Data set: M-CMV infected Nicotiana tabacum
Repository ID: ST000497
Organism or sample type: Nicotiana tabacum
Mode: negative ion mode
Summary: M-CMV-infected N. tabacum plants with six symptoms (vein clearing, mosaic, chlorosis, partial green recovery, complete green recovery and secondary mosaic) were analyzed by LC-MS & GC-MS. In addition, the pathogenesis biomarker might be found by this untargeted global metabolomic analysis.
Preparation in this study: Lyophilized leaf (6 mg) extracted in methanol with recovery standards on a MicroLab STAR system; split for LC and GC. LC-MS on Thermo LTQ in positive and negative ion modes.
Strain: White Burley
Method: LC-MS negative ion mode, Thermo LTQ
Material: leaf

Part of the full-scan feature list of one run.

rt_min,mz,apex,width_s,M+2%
2.98,856.3,1.4e3,5,-
2.98,519.1,1.2e3,4,-
2.98,880.1,5.9e2,3,-
2.98,489.9,5.3e2,3,-
2.98,746.3,5.0e2,3,-
2.98,472.9,4.4e2,5,-
2.99,499.1,2.1e3,2,-
2.99,481.2,1.1e3,6,-
2.99,341.2,7.7e2,5,-
2.99,360.2,7.0e2,5,-
2.99,744.2,5.3e2,4,-
2.99,490.4,4.3e2,8,-
3.00,366.1,6.7e2,4,-
3.00,160.2,6.1e2,4,-
3.00,352.0,5.7e2,3,-
3.01,220.1,2.4e3,3,-
3.01,331.1,1.6e3,3,-
3.01,449.2,1.4e3,4,-
3.01,370.2,8.5e2,3,-
3.01,258.5,4.6e2,3,-
3.01,367.9,4.4e2,7,-
3.01,744.8,4.3e2,3,-
3.01,392.2,4.2e2,5,-
3.01,555.2,4.2e2,9,-
3.01,250.3,1.4e3,24,-
3.01,236.4,1.0e3,12,-
3.01,197.2,9.2e2,4,-
3.01,411.2,7.9e2,3,-
3.01,224.1,6.6e2,4,-
3.01,404.1,6.0e2,4,-
3.01,334.4,5.3e2,6,-
3.01,513.2,5.3e2,3,-
3.01,362.2,5.1e2,4,-
3.01,715.2,4.7e2,7,-
3.01,475.2,4.4e2,5,-
3.02,716.3,3.6e3,2,-
3.02,210.0,6.4e2,3,-
3.02,620.7,5.6e2,4,-
3.02,353.1,5.2e2,5,-
3.02,537.2,4.5e2,3,-
3.03,191.0,2.3e3,3,-
3.03,299.0,1.0e3,3,-
3.03,190.2,9.6e2,3,-
3.03,357.2,7.8e2,7,-
3.03,192.2,6.7e2,8,-
3.03,478.3,5.6e2,5,-
3.03,477.2,5.4e2,4,-
3.03,787.5,5.3e2,4,-
3.03,597.2,4.4e2,3,-
3.04,189.0,2.1e3,5,-
3.04,644.6,4.1e2,3,-
3.05,821.2,1.0e3,2,-
3.05,357.5,5.7e2,5,-
3.05,340.3,5.5e2,5,-
3.05,397.2,5.5e2,7,-
3.05,371.2,4.8e2,8,-
3.05,571.5,4.1e2,4,-
3.06,368.9,9.2e2,4,-
3.06,238.4,6.4e2,3,-
3.06,144.2,1.4e3,8,-
3.06,220.9,8.6e2,6,-
3.06,316.9,4.4e2,6,-
3.07,178.3,1.6e3,4,-
3.07,615.2,1.3e3,3,-
3.07,647.2,9.0e2,3,-
3.07,222.3,7.2e2,9,-
3.07,293.1,5.7e2,5,-
3.07,350.4,5.4e2,12,-
3.07,493.1,4.3e2,5,-
3.07,236.0,4.2e2,6,-
3.07,670.1,4.2e2,2,-
3.08,716.3,3.6e3,3,-
3.08,485.4,8.2e2,4,-
3.08,746.3,5.4e2,4,-
3.08,444.4,5.2e2,5,-
3.08,280.4,5.0e2,8,-
3.08,323.1,4.6e2,8,-
3.09,317.4,7.7e2,6,-
3.09,448.1,7.5e2,2,-
3.09,725.4,6.3e2,2,-
3.09,724.5,6.2e2,4,-
3.09,316.2,5.9e2,7,-
3.09,392.6,5.6e2,3,-
3.09,416.7,4.5e2,3,-
3.10,445.3,2.0e3,2,-
3.10,365.0,5.0e2,5,-
3.10,222.1,4.5e2,7,-
3.10,400.1,4.5e2,3,-
3.10,334.8,4.4e2,4,-
3.10,467.2,4.3e2,4,-
3.10,421.0,4.1e2,10,-
3.11,479.2,9.2e2,3,-
3.11,644.9,7.6e2,3,-
3.11,436.5,4.4e2,5,-
3.11,420.4,4.2e2,5,-
3.12,266.9,6.4e2,14,-
3.12,206.2,6.3e2,9,-
3.12,272.9,5.7e2,9,-
3.12,356.4,4.6e2,13,-
3.12,287.0,4.5e2,9,-
